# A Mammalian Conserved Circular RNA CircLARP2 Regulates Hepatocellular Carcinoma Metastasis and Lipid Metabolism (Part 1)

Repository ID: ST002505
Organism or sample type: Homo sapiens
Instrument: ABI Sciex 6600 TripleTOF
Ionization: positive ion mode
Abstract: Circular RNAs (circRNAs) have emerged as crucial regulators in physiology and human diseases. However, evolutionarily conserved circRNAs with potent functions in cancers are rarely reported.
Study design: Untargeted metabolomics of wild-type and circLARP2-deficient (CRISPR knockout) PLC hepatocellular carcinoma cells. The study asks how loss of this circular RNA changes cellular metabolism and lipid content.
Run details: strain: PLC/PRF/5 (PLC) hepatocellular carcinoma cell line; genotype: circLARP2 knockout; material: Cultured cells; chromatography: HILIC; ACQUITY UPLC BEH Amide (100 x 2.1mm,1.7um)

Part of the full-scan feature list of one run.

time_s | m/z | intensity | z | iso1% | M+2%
1026 | 1073.894 | 2.1e6 | 1 | 80 | -
1026 | 723.534 | 2.0e6 | 1 | 72 | -
1027 | 621.486 | 2.2e7 | 1 | 40 | -
1027 | 878.762 | 1.9e7 | 1 | 66 | -
1027 | 813.692 | 1.7e7 | 1 | 52 | 30
1027 | 595.471 | 9.9e6 | 1 | 38 | -
1027 | 974.815 | 7.7e6 | 1 | 73 | -
1027 | 904.775 | 6.6e6 | 1 | 62 | -
1027 | 937.804 | 5.5e6 | - | - | -
1027 | 852.745 | 5.1e6 | 1 | 78 | -
1027 | 881.758 | 3.9e6 | 1 | 51 | -
1027 | 892.828 | 3.2e6 | 1 | 50 | -
1027 | 919.851 | 3.0e6 | - | - | -
1027 | 965.835 | 2.7e6 | - | - | -
1027 | 1008.833 | 2.0e6 | - | - | -
1027 | 630.552 | 1.5e6 | - | - | -
1027 | 906.790 | 7.0e6 | - | - | -
1027 | 591.533 | 6.1e6 | 1 | 43 | -
1027 | 855.682 | 5.2e6 | 1 | 52 | 34
1027 | 956.807 | 3.5e6 | 1 | 56 | -
1027 | 883.713 | 3.1e6 | 1 | 70 | -
1027 | 1002.845 | 2.5e6 | 1 | 65 | -
1027 | 1424.387 | 2.3e6 | - | - | -
1027 | 843.741 | 1.9e6 | 1 | 83 | -
1027 | 817.724 | 1.8e6 | 1 | 78 | -
1028 | 1425.388 | 3.5e6 | 1 | 127 | 84
1028 | 931.794 | 3.0e6 | - | - | -
1028 | 1464.072 | 2.0e6 | - | - | -
1029 | 881.700 | 3.7e6 | 1 | 56 | -
1029 | 930.792 | 2.9e6 | - | - | -
1030 | 865.724 | 2.1e7 | 1 | 57 | 20
1030 | 669.557 | 5.9e6 | 1 | 49 | -
1030 | 647.502 | 5.9e6 | 1 | 49 | -
1030 | 932.804 | 3.4e6 | - | - | -
1030 | 958.819 | 2.8e6 | 1 | 51 | -
1030 | 664.601 | 2.2e6 | 1 | 50 | -
1030 | 587.502 | 6.5e6 | 1 | 46 | -
1030 | 878.725 | 6.5e6 | - | - | -
1030 | 1437.049 | 2.1e6 | 1 | 71 | -
1030 | 909.730 | 2.1e6 | 1 | 76 | -
1031 | 914.815 | 2.0e7 | 1 | 63 | -
1031 | 979.849 | 1.1e7 | 1 | 38 | 15
1031 | 383.330 | 4.9e6 | 1 | 29 | -
1031 | 854.762 | 3.6e6 | - | - | -
1031 | 1000.831 | 2.6e6 | 1 | 63 | -
1031 | 1472.052 | 2.0e6 | - | - | -
1031 | 630.617 | 1.7e6 | 1 | 52 | -
1031 | 971.743 | 1.6e6 | 1 | 66 | -
1032 | 903.740 | 2.3e7 | 1 | 55 | -
1032 | 929.755 | 2.2e7 | 1 | 57 | -
1032 | 880.776 | 1.6e7 | 1 | 56 | -
1032 | 891.739 | 8.7e6 | 1 | 63 | 20
1032 | 955.771 | 7.6e6 | 1 | 70 | 24
1032 | 651.534 | 6.0e6 | - | - | -
1032 | 945.729 | 3.9e6 | 1 | 71 | -
1032 | 919.714 | 3.6e6 | 1 | 82 | 46
1032 | 1010.852 | 2.2e6 | - | - | -
1032 | 935.823 | 2.0e6 | - | - | -
1032 | 911.742 | 1.7e6 | - | - | -
1032 | 635.539 | 1.6e6 | - | - | -
1033 | 625.518 | 1.3e7 | 1 | 42 | -
1033 | 535.508 | 9.0e6 | 1 | 43 | -
1033 | 695.573 | 8.6e6 | 1 | 48 | -
1033 | 908.809 | 8.5e6 | 1 | 63 | -
1033 | 885.729 | 7.7e6 | 1 | 56 | -
1033 | 907.783 | 6.0e6 | - | - | -
1033 | 962.815 | 5.6e6 | 1 | 81 | -
1033 | 609.523 | 5.2e6 | - | - | -
1033 | 982.822 | 4.7e6 | - | - | -
1033 | 509.492 | 4.6e6 | 1 | 40 | -
1033 | 690.617 | 4.0e6 | 1 | 59 | -
1033 | 859.713 | 3.8e6 | - | - | -
1033 | 864.751 | 2.8e6 | - | - | -
1033 | 941.835 | 2.7e6 | - | - | -
1033 | 917.755 | 2.5e6 | - | - | -
1033 | 1092.946 | 2.4e6 | - | - | -
1033 | 981.789 | 2.2e6 | - | - | -
1033 | 837.729 | 2.2e6 | - | - | -
1033 | 984.833 | 2.2e6 | - | - | -
1033 | 966.842 | 1.5e6 | - | - | -
1033 | 1489.080 | 1.5e6 | - | - | -
1034 | 869.698 | 1.9e7 | 1 | 47 | -
1034 | 1065.929 | 1.6e7 | 1 | 72 | 27
1034 | 913.802 | 1.2e7 | - | - | -
1034 | 936.799 | 9.0e6 | - | - | -
1034 | 1039.913 | 7.4e6 | 1 | 59 | -
1034 | 844.687 | 6.6e6 | - | - | -
1034 | 597.487 | 3.9e6 | - | - | -
1034 | 1005.865 | 3.6e6 | - | - | -
1034 | 561.523 | 3.1e6 | 1 | 53 | -
1035 | 933.866 | 1.0e7 | - | - | -
1035 | 1684.459 | 8.8e6 | 1 | 112 | -
1035 | 801.694 | 8.6e6 | 1 | 65 | -
1035 | 1658.446 | 7.5e6 | 1 | 138 | 84
1036 | 843.683 | 7.2e6 | - | - | -
1036 | 495.440 | 7.0e6 | 1 | 39 | -
1036 | 677.550 | 3.4e6 | - | - | -
1036 | 1632.429 | 3.4e6 | 1 | 117 | -
1036 | 1679.507 | 1.5e7 | 1 | 95 | 67
1036 | 1653.490 | 1.3e7 | 1 | 103 | 77
1036 | 919.849 | 9.0e6 | - | - | -
1036 | 1627.475 | 6.9e6 | 1 | 141 | -
1036 | 1711.479 | 5.6e6 | 1 | 75 | -
1036 | 805.725 | 4.3e6 | 1 | 65 | -
1036 | 274.273 | 4.1e6 | - | - | -
1036 | 217.838 | 3.4e6 | - | - | -
1036 | 311.257 | 2.4e6 | - | - | -
1037 | 831.743 | 1.6e7 | 1 | 50 | 29
1037 | 932.861 | 1.4e7 | - | - | -
1037 | 906.842 | 1.3e7 | 1 | 44 | -
1037 | 1705.521 | 8.7e6 | 1 | 113 | 62
1038 | 879.809 | 1.5e7 | - | - | -
1038 | 959.882 | 7.3e6 | 1 | 38 | -
1038 | 945.867 | 6.8e6 | - | - | -
1038 | 1686.468 | 5.9e6 | - | - | -
1038 | 606.549 | 5.8e6 | - | - | -
1038 | 340.292 | 2.5e6 | - | - | -
1039 | 857.758 | 1.2e7 | 1 | 83 | 40
1039 | 521.456 | 1.2e7 | 1 | 38 | -
1039 | 934.869 | 3.4e6 | - | - | -
1040 | 912.799 | 1.6e7 | - | - | -
1040 | 1710.476 | 6.0e6 | - | - | -
1040 | 1732.537 | 3.3e6 | - | - | -
1040 | 547.471 | 1.4e7 | 1 | 43 | -
1040 | 629.549 | 1.3e7 | 1 | 60 | -
1040 | 958.877 | 1.3e7 | - | - | -
1040 | 944.863 | 1.1e7 | - | - | -
1040 | 970.878 | 3.9e6 | - | - | -
1040 | 1736.491 | 3.6e6 | 1 | 110 | -
1040 | 804.741 | 2.8e6 | - | - | -
1040 | 1477.081 | 2.2e6 | - | - | -
1041 | 820.739 | 2.2e6 | - | - | -
1042 | 742.648 | 2.6e7 | 1 | 66 | 23
1042 | 895.713 | 1.2e7 | 1 | 63 | 32
1042 | 938.815 | 1.0e7 | 1 | 66 | -
1042 | 964.831 | 6.6e6 | 1 | 71 | -
1042 | 856.774 | 5.1e6 | - | - | -
1042 | 830.758 | 4.6e6 | - | - | -
1042 | 984.893 | 3.8e6 | - | - | -
1042 | 938.867 | 2.5e6 | - | - | -
1042 | 630.617 | 2.3e6 | - | - | -
1042 | 611.538 | 2.1e6 | - | - | -
1042 | 1699.482 | 1.9e6 | - | - | -
1043 | 883.776 | 9.1e6 | 1 | 74 | -
1043 | 573.487 | 8.0e6 | 1 | 46 | -
1043 | 921.730 | 6.5e6 | 1 | 75 | -
1043 | 910.842 | 4.2e6 | - | - | -
1043 | 1075.909 | 2.5e6 | - | - | -
1043 | 725.622 | 1.7e6 | - | - | -
1043 | 955.847 | 1.7e7 | 1 | 45 | 17
1043 | 1003.849 | 3.4e6 | - | - | -
1043 | 1101.925 | 2.4e6 | - | - | -
1043 | 1447.033 | 1.8e6 | - | - | -
1043 | 912.847 | 1.5e6 | - | - | -
1044 | 627.533 | 1.9e7 | 1 | 46 | -
1044 | 931.771 | 1.6e7 | - | - | -
1044 | 747.604 | 1.2e7 | 1 | 55 | 19
1044 | 955.771 | 4.9e6 | 1 | 67 | -
1044 | 835.792 | 3.3e6 | - | - | -
1044 | 655.562 | 2.4e6 | - | - | -
1044 | 981.787 | 2.1e6 | - | - | -
1045 | 883.716 | 8.2e6 | 1 | 60 | -
1045 | 721.588 | 6.6e6 | - | - | -
1045 | 785.698 | 5.8e6 | - | - | -
1045 | 937.759 | 5.5e6 | 1 | 63 | -
1045 | 857.698 | 4.6e6 | 1 | 59 | -
1045 | 909.728 | 3.7e6 | - | - | -
1045 | 960.835 | 3.6e6 | - | - | -
1045 | 654.553 | 3.4e6 | - | - | -
1045 | 990.847 | 3.1e6 | 1 | 83 | -
1045 | 664.456 | 2.6e6 | - | - | -
1045 | 985.842 | 2.3e6 | - | - | -
1045 | 617.549 | 2.2e7 | 1 | 49 | -
1045 | 780.742 | 1.8e7 | 1 | 64 | 24
1045 | 946.877 | 6.9e6 | 1 | 72 | -
1045 | 716.632 | 6.8e6 | - | - | -
1045 | 972.893 | 5.3e6 | - | - | -
1045 | 754.726 | 5.0e6 | 1 | 52 | -
1045 | 816.711 | 4.3e6 | - | - | -
1045 | 763.715 | 3.2e6 | - | - | -
1045 | 1713.494 | 2.0e6 | - | - | -
1045 | 831.757 | 1.9e6 | - | - | -
1046 | 911.745 | 1.3e7 | 1 | 58 | -
1046 | 507.476 | 1.2e7 | 1 | 43 | -
1046 | 481.461 | 9.6e6 | - | - | -
1046 | 1247.146 | 4.3e6 | - | - | -
1046 | 812.718 | 3.7e6 | - | - | -
1046 | 921.865 | 3.4e6 | - | - | -
1046 | 520.508 | 3.0e6 | - | - | -
1046 | 534.495 | 2.2e6 | - | - | -
1046 | 732.553 | 1.6e6 | - | - | -
1046 | 391.284 | 1.6e6 | - | - | -
1047 | 653.549 | 6.8e6 | - | - | -
1047 | 845.758 | 6.4e6 | 1 | 55 | 36
1047 | 871.774 | 4.9e6 | 1 | 73 | -
1047 | 1270.131 | 4.6e6 | - | - | -
1047 | 327.304 | 2.7e6 | - | - | -
1047 | 991.918 | 2.4e7 | 1 | 81 | 37
1047 | 215.179 | 1.5e7 | - | - | -
1047 | 203.179 | 1.0e7 | - | - | -
